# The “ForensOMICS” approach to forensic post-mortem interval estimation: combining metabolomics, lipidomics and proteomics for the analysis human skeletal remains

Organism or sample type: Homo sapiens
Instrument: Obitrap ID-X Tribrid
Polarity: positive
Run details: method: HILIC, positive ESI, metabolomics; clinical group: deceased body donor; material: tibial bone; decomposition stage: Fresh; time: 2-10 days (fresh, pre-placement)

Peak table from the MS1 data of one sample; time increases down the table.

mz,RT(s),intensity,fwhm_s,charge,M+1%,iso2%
213.1225,562,4.5e4,6,-,-,-
566.8862,563,6.3e4,6,-,-,-
513.2285,563,5.3e4,4,-,-,-
173.4586,563,5.0e4,6,-,-,-
362.9253,563,1.1e5,9,-,-,-
214.1290,563,9.3e4,5,-,-,-
265.1260,563,8.9e4,6,-,-,-
498.8996,563,7.2e4,6,-,-,-
294.9377,563,6.5e4,9,-,-,-
129.1017,563,5.8e4,9,-,-,-
430.9125,564,1.4e5,9,-,-,-
301.2334,564,1.9e5,5,1,12,-
442.1918,564,1.6e5,4,1,15,-
335.2177,564,1.0e5,5,-,-,-
243.1441,564,8.9e4,5,-,-,-
329.1806,564,7.3e4,4,-,-,-
539.2438,564,7.1e4,8,1,19,-
529.2959,564,6.9e4,4,-,-,-
143.0809,564,6.2e4,6,-,-,-
472.2749,564,4.9e4,4,-,-,-
464.1736,564,4.8e4,4,-,-,-
314.9070,566,5.8e4,5,-,-,-
244.2122,566,4.2e4,6,-,-,-
294.9993,567,1.4e5,3,-,-,-
174.1230,567,1.4e5,3,-,-,-
228.1333,567,9.3e4,3,-,-,-
194.0892,567,6.5e4,5,-,-,-
273.0175,567,5.2e4,3,-,-,-
420.0141,567,2.8e5,3,-,-,-
441.9957,567,2.2e5,3,-,-,-
384.9691,567,2.2e5,5,-,-,-
463.9773,567,2.0e5,3,-,-,-
398.0321,567,1.9e5,3,-,-,-
523.0458,567,1.3e5,3,-,-,-
267.1418,567,1.2e5,4,-,-,-
531.9644,567,1.2e5,3,-,-,-
452.9559,567,1.1e5,5,-,-,-
251.0356,567,1.0e5,3,-,-,-
173.4600,567,9.9e4,2,-,-,-
610.9730,567,8.5e4,3,-,-,-
520.9426,567,8.4e4,5,-,-,-
245.1598,567,8.3e4,3,-,-,-
588.9913,567,7.9e4,3,-,-,-
545.0277,567,6.5e4,2,-,-,-
108.0109,567,6.2e4,4,-,-,-
567.0094,567,5.8e4,2,-,-,-
678.9602,567,5.7e4,2,-,-,-
299.9426,567,4.4e4,5,-,-,-
670.0419,567,4.4e4,2,-,-,-
599.9513,568,5.9e4,4,-,-,-
520.2105,568,4.2e4,3,-,-,-
237.9723,568,1.6e5,6,-,-,-
139.1224,568,9.7e4,40,-,-,-
169.1692,568,9.3e4,30,-,-,-
272.1595,568,8.9e4,5,-,-,-
522.2627,568,8.7e4,3,-,-,-
167.1536,568,7.9e4,25,-,-,-
427.2398,568,7.6e4,3,-,-,-
366.1741,568,7.5e4,3,-,-,-
393.2089,568,6.8e4,10,-,-,-
350.1789,568,6.7e4,4,-,-,-
242.1490,568,6.5e4,3,-,-,-
665.4165,568,6.4e4,3,-,-,-
542.2907,568,6.1e4,2,-,-,-
261.1299,568,5.6e4,12,-,-,-
489.2416,568,5.3e4,3,-,-,-
753.4683,568,5.2e4,6,-,-,-
481.2603,568,5.0e4,7,-,-,-
687.4296,568,4.9e4,42,-,-,-
367.9303,568,4.8e4,6,-,-,-
400.2179,568,4.6e4,5,-,-,-
197.6273,568,4.4e4,11,-,-,-
141.1380,568,4.4e4,24,-,-,-
378.9521,568,4.4e4,3,-,-,-
799.5537,568,4.3e4,4,-,-,-
504.2521,568,4.2e4,3,-,-,-
565.3596,568,4.0e4,9,-,-,-
305.9594,569,3.1e5,6,1,5,-
126.0544,569,2.6e5,5,-,-,-
335.1678,569,1.1e5,5,-,-,-
356.2031,569,1.1e5,6,-,-,-
373.9474,569,9.2e4,7,-,-,-
588.9298,569,5.7e4,5,-,-,-
471.2546,569,5.1e4,5,-,-,-
505.2002,569,4.3e4,3,-,-,-
441.9342,570,8.5e4,7,-,-,-
509.9210,570,8.1e4,4,-,-,-
577.9082,570,4.1e4,4,-,-,-
246.1439,571,4.6e4,4,-,-,-
336.1630,571,1.2e5,4,-,-,-
566.8865,572,1.3e5,8,-,-,-
702.8609,572,8.1e4,6,-,-,-
634.8738,572,6.1e4,8,-,-,-
556.8578,572,5.0e4,6,-,-,-
314.1810,572,4.8e4,6,-,-,-
770.8482,572,4.0e4,6,-,-,-
430.9126,572,2.7e5,9,-,-,-
158.9634,572,2.1e5,15,-,-,-
362.9254,572,2.1e5,9,-,-,-
288.9209,572,1.9e5,17,-,-,-
498.8998,572,1.8e5,9,1,14,-
216.9219,572,1.1e5,15,-,-,-
294.9378,572,9.1e4,14,-,-,-
420.8840,572,7.1e4,9,-,-,-
356.9084,572,6.2e4,16,-,-,-
488.8710,572,5.2e4,9,-,-,-
608.8747,572,4.9e4,7,-,-,-
492.8826,572,4.8e4,14,-,-,-
537.6747,572,4.6e4,6,-,-,-
624.8452,572,4.2e4,7,-,-,-
352.8966,572,4.2e4,12,-,-,-
236.1483,573,5.4e4,5,-,-,-
164.9198,573,4.1e4,17,-,-,-
305.1559,575,5.9e4,22,-,-,-
621.3905,575,5.8e4,10,-,-,-
731.4559,575,5.5e4,10,-,-,-
508.3240,575,5.5e4,5,-,-,-
477.3085,575,4.8e4,40,-,-,-
479.3081,575,4.1e4,6,-,-,-
306.8932,575,6.1e4,15,-,-,-
424.8959,577,6.2e4,16,-,-,-
265.1261,578,2.0e5,4,1,12,-
243.1442,578,5.2e4,6,-,-,-
353.8681,578,4.4e4,14,-,-,-
281.9035,578,1.3e5,17,-,-,-
349.8910,578,8.2e4,15,-,-,-
417.8786,578,6.0e4,15,-,-,-
168.0737,578,5.7e4,5,-,-,-
412.2183,578,5.3e4,3,-,-,-
230.1966,578,4.9e4,4,-,-,-
792.5603,578,4.9e4,13,-,-,-
567.0253,578,4.8e4,7,-,-,-
651.3074,580,4.8e4,5,1,38,-
126.0544,581,3.1e5,10,-,-,-
173.4604,581,1.0e5,5,-,-,-
399.2345,581,5.1e4,5,-,-,-
355.1965,581,4.1e4,4,1,31,42
330.1870,582,4.1e4,4,-,-,-
356.1918,582,1.0e5,5,1,17,-
378.1742,582,4.3e4,5,-,-,-
643.9060,582,4.2e4,8,-,-,-
104.1065,584,6.0e4,3,-,-,-
303.8826,584,5.5e4,2,-,-,-
328.1963,584,4.0e4,9,-,-,-
139.9873,584,5.4e4,3,-,-,-
259.1504,585,7.2e4,6,-,-,-
396.2233,585,7.6e4,5,-,-,-
407.2007,586,9.9e4,3,-,-,-
350.1792,586,8.4e4,3,-,-,-
239.1106,586,8.2e4,3,-,-,-
366.1745,586,7.4e4,5,-,-,-
455.3080,586,5.0e4,4,-,-,-
184.1220,586,4.1e4,18,-,-,-
534.2635,587,4.3e4,4,-,-,-
133.0732,587,1.3e5,5,-,-,-
285.1272,587,9.7e4,3,-,-,-
380.0025,587,5.4e4,6,-,-,-
263.1453,587,4.1e4,4,-,-,-
329.0910,588,2.1e5,4,-,-,-
307.1091,588,1.6e5,4,-,-,-
114.0657,588,1.1e5,5,-,-,-
298.9801,588,9.5e4,5,-,-,-
397.0787,588,6.4e4,5,-,-,-
438.1785,588,5.3e4,4,-,-,-
460.1608,588,4.3e4,3,-,-,-
312.0145,588,1.7e5,6,-,-,-
244.1284,588,1.4e5,4,1,11,-
125.9857,588,1.3e5,24,-,-,-
623.9522,588,1.2e5,7,-,-,-
244.0272,588,1.1e5,5,-,-,-
490.2376,588,9.7e4,5,1,21,-
188.1023,588,7.8e4,4,-,-,-
465.0657,588,7.2e4,4,-,-,-
482.1424,588,7.1e4,4,-,-,-
258.9877,588,6.2e4,4,-,-,-
366.9682,588,5.7e4,5,-,-,-
533.0527,588,5.0e4,5,-,-,-
437.2347,588,4.9e4,6,-,-,-
320.9621,588,4.8e4,5,-,-,-
307.1367,589,1.9e5,3,-,-,-
210.0842,589,7.2e4,5,-,-,-
305.9976,589,4.4e4,5,-,-,-
285.1549,590,1.3e5,4,-,-,-
322.1476,590,1.0e5,3,-,-,-
373.9855,590,4.1e4,6,-,-,-
341.1811,590,1.3e5,6,1,16,-
300.1656,591,4.8e4,4,-,-,-
126.0544,591,3.0e5,6,-,-,-
118.0857,592,2.9e5,8,-,-,-
315.1651,592,4.7e4,4,-,-,-
281.9035,592,9.6e4,10,-,-,-
748.0331,593,1.8e5,11,2,61,-
769.5441,593,1.8e5,4,-,-,-
579.4243,593,1.7e5,4,-,-,-
667.4765,593,1.6e5,5,2,67,-
791.5572,593,1.5e5,7,2,82,-
689.4896,593,1.4e5,15,2,108,-
733.5155,593,1.4e5,3,2,75,-
711.5027,593,1.2e5,16,1,43,-
608.3833,593,1.1e5,7,-,-,-
527.9027,593,1.0e5,5,-,-,-
814.0716,593,9.7e4,2,-,-,-
835.5832,593,8.8e4,5,1,45,-
777.5408,593,8.2e4,2,2,65,-
557.9134,593,7.9e4,9,-,-,-
904.6898,593,7.9e4,2,1,43,-
513.3853,593,7.6e4,6,1,39,-
491.3728,593,7.4e4,3,-,-,-
708.5091,593,7.2e4,2,1,47,-
563.0664,593,6.8e4,4,-,-,-
483.3751,593,6.6e4,3,2,40,-
948.7163,593,6.1e4,5,1,72,-
577.7422,593,5.7e4,11,3,70,-
533.7160,593,5.2e4,3,-,-,-
816.6372,593,5.2e4,5,1,37,-
602.4400,593,5.0e4,2,-,-,-
857.5962,593,4.9e4,3,1,62,-
728.5860,593,4.8e4,2,-,-,-
684.5593,593,4.8e4,4,-,-,-
992.7422,593,4.7e4,8,1,68,-
876.6584,593,4.4e4,4,-,-,-
417.8785,593,4.3e4,8,-,-,-
821.5684,593,4.1e4,4,2,90,-
621.7677,593,4.1e4,5,-,-,-
498.8998,594,4.6e4,12,-,-,-
158.9634,594,1.2e5,30,-,-,-
216.9219,594,6.9e4,27,-,-,-
362.9254,594,6.2e4,25,-,-,-
294.9378,594,6.1e4,25,-,-,-
424.8960,594,5.0e4,9,-,-,-
430.9126,595,8.9e4,8,-,-,-
299.1701,595,4.6e4,6,-,-,-
306.8930,595,4.7e4,10,-,-,-
130.1585,596,3.1e5,10,-,-,-
174.4588,596,1.1e5,9,3,41,-
398.2025,598,6.0e4,6,1,26,-
392.1898,598,4.4e4,6,-,-,-
118.0857,599,3.0e5,7,-,-,-
168.0736,599,1.1e5,4,-,-,-
287.2178,599,1.1e5,4,-,-,-
173.4595,599,6.0e4,5,-,-,-
359.1914,599,4.9e4,3,-,-,-
253.1261,599,1.0e5,4,-,-,-
324.9455,599,6.5e4,5,-,-,-
393.1851,599,5.6e4,4,-,-,-
324.1630,599,5.5e4,4,-,-,-
382.2079,599,4.3e4,10,-,-,-
475.2261,599,4.2e4,4,-,-,-
437.2107,599,4.2e4,5,-,-,-
372.1870,601,8.1e4,4,-,-,-
129.0653,601,6.6e4,4,-,-,-
281.1209,601,4.3e4,4,-,-,-
301.1496,605,7.3e4,5,1,17,-
599.3777,606,4.5e4,11,-,-,-
643.4038,606,4.2e4,8,-,-,-
384.2713,606,4.2e4,5,-,-,-
130.1585,607,3.1e5,5,-,-,-
118.0857,607,3.1e5,5,-,-,-
260.1707,608,7.8e4,5,-,-,-
773.3837,608,5.0e4,6,1,40,-
230.1966,609,6.7e4,5,-,-,-
244.1282,610,7.0e4,5,-,-,-
118.0857,610,2.9e5,10,-,-,-
130.1585,611,2.9e5,4,-,-,-
189.1338,612,2.6e5,5,1,8,-
492.8829,613,4.1e4,15,-,-,-
125.9857,615,1.6e5,26,-,-,-
173.0914,615,1.0e5,5,-,-,-
229.1174,615,6.3e4,5,-,-,-
343.2080,617,5.2e4,6,-,-,-
228.1810,619,1.9e5,5,-,-,-
164.0288,620,9.4e4,5,-,-,-
241.2014,620,4.1e4,4,-,-,-
322.1474,621,6.8e4,5,-,-,-
173.4622,623,4.5e4,4,-,-,-
191.4657,623,4.0e4,8,-,-,-
173.4600,623,5.2e4,5,-,-,-
287.2430,624,9.7e4,5,-,-,-
285.1547,625,5.3e4,5,-,-,-
356.9085,628,5.2e4,44,-,-,-
287.2180,628,4.2e4,6,-,-,-
200.1751,628,4.0e4,3,-,-,-
246.1552,629,9.0e4,6,-,-,-
356.1921,631,4.5e4,5,-,-,-
118.0858,632,3.0e5,3,-,-,-
501.2445,636,9.4e4,5,1,22,-
401.2611,636,5.8e4,57,-,-,-
317.1922,636,5.3e4,8,-,-,-
173.4596,636,4.6e4,3,-,-,-
510.2657,636,4.2e4,5,-,-,-
665.9187,636,4.2e4,21,-,-,-
283.1868,639,1.0e5,6,1,11,-
280.0911,640,8.8e4,4,-,-,-
432.2793,641,2.6e5,59,-,-,-
125.9857,641,2.4e5,36,-,-,-
476.3052,641,1.9e5,70,-,-,-
520.3311,641,1.8e5,48,-,-,-
564.3571,641,1.6e5,34,-,-,-
130.0493,641,1.5e5,5,-,-,-
328.2319,641,1.3e5,9,-,-,-
372.2587,641,1.3e5,4,-,-,-
652.4095,641,9.6e4,24,1,42,-
284.2058,641,8.8e4,37,-,-,-
696.4353,641,8.7e4,25,-,-,-
416.2846,641,8.5e4,32,-,-,-
240.1796,641,8.2e4,12,-,-,-
147.0758,641,8.2e4,5,-,-,-
460.3106,641,7.9e4,5,1,27,-
740.4614,641,6.1e4,14,-,-,-
393.2090,641,6.0e4,3,-,-,-
504.3366,641,5.9e4,2,-,-,-
581.7008,641,5.7e4,3,-,-,-
173.4592,641,5.6e4,5,-,-,-
522.9992,641,5.6e4,5,-,-,-
127.0861,641,5.3e4,31,-,-,-
166.0526,641,5.0e4,6,-,-,-
558.4169,641,4.6e4,16,-,-,-
389.2567,641,4.3e4,29,-,-,-
775.4817,641,4.3e4,2,2,65,-
784.4871,641,4.2e4,9,-,-,-
191.0396,642,1.0e5,5,-,-,-
173.4616,642,8.2e4,7,-,-,-
493.6490,642,4.6e4,13,-,-,-
112.0864,643,1.5e5,3,-,-,-
747.5313,644,2.9e5,2,2,85,-
285.2023,644,2.8e5,4,1,11,-
549.4142,644,2.5e5,2,2,47,-
667.4766,644,2.2e5,2,2,65,-
769.5440,644,2.1e5,2,2,95,-
623.4503,644,2.1e5,2,2,87,-
689.4896,644,2.0e5,2,2,75,-
645.4636,644,2.0e5,2,2,73,-
711.5026,644,2.0e5,2,2,67,-
601.4373,644,1.7e5,2,2,89,-
791.5571,644,1.7e5,2,2,81,-
527.4010,644,1.6e5,6,2,84,-
557.4113,644,1.5e5,7,2,74,-
505.3882,644,1.5e5,2,2,50,-
755.5284,644,1.3e5,2,2,84,-
733.5156,644,1.3e5,2,2,72,-
579.4245,644,1.3e5,4,2,99,-
535.3983,644,1.2e5,3,2,81,-
533.7159,644,1.0e5,3,3,64,-
813.5701,644,9.6e4,2,2,88,-
513.3855,644,9.6e4,2,2,53,-
777.5407,644,9.5e4,2,2,79,-
483.3751,644,9.2e4,2,2,41,-
857.5956,644,8.8e4,2,2,82,-
491.3727,644,8.4e4,3,2,56,-
563.0667,644,8.4e4,2,3,103,-
577.7420,644,8.0e4,2,3,80,-
548.3914,644,7.7e4,2,3,98,-
835.5838,644,7.6e4,2,2,92,-
860.6634,644,7.3e4,2,1,72,-
607.0927,644,7.2e4,2,-,-,-
948.7157,644,6.8e4,3,1,36,-
592.4171,644,6.6e4,2,3,73,-
799.5543,644,5.9e4,2,2,91,-
568.3987,644,5.4e4,3,-,-,-
821.5673,644,4.9e4,3,2,85,-
433.2826,644,4.7e4,59,-,-,-
772.6115,644,4.7e4,12,1,60,-
599.3780,644,4.7e4,6,-,-,-
880.1110,644,4.5e4,3,-,-,-
539.0477,644,4.3e4,3,3,68,-
538.0092,644,4.3e4,15,-,-,-
469.3595,644,4.2e4,5,1,43,-
832.6322,644,4.1e4,2,-,-,-
552.3502,645,4.7e4,7,-,-,-
104.1066,645,9.4e4,5,-,-,-
471.7945,645,7.5e4,10,-,-,-
521.7709,645,4.2e4,15,-,-,-
494.8104,647,1.4e5,10,-,-,-
379.2084,649,4.5e4,5,-,-,-
558.2650,651,8.3e4,5,1,28,-
118.0858,652,2.8e5,5,-,-,-
202.1655,654,1.4e5,5,-,-,-
552.6843,654,6.3e4,2,-,-,-
131.1286,659,6.2e4,4,-,-,-
130.1585,662,3.0e5,9,-,-,-
125.9857,663,2.5e5,5,-,-,-
118.0857,665,2.8e5,2,-,-,-
220.1496,665,9.3e4,4,3,39,-
118.0857,669,2.5e5,5,-,-,-
259.1868,671,6.4e4,7,-,-,-
125.9857,672,3.1e5,4,1,3,-
118.0857,672,2.6e5,3,-,-,-
173.4601,672,6.8e4,3,-,-,-
563.7355,672,4.8e4,3,-,-,-
521.7709,672,4.0e4,7,-,-,-
188.1499,675,2.3e5,5,-,-,-
125.9857,677,2.9e5,3,-,-,-
118.0857,678,2.7e5,13,-,-,-
130.1585,682,3.0e5,19,-,-,-
125.9857,682,2.7e5,4,-,-,-
288.9208,688,1.9e5,100,-,-,-
220.9337,688,1.1e5,104,-,-,-
343.8741,688,5.4e4,77,-,-,-
173.4594,688,4.3e4,4,-,-,-
470.8104,689,8.5e4,2,-,-,-
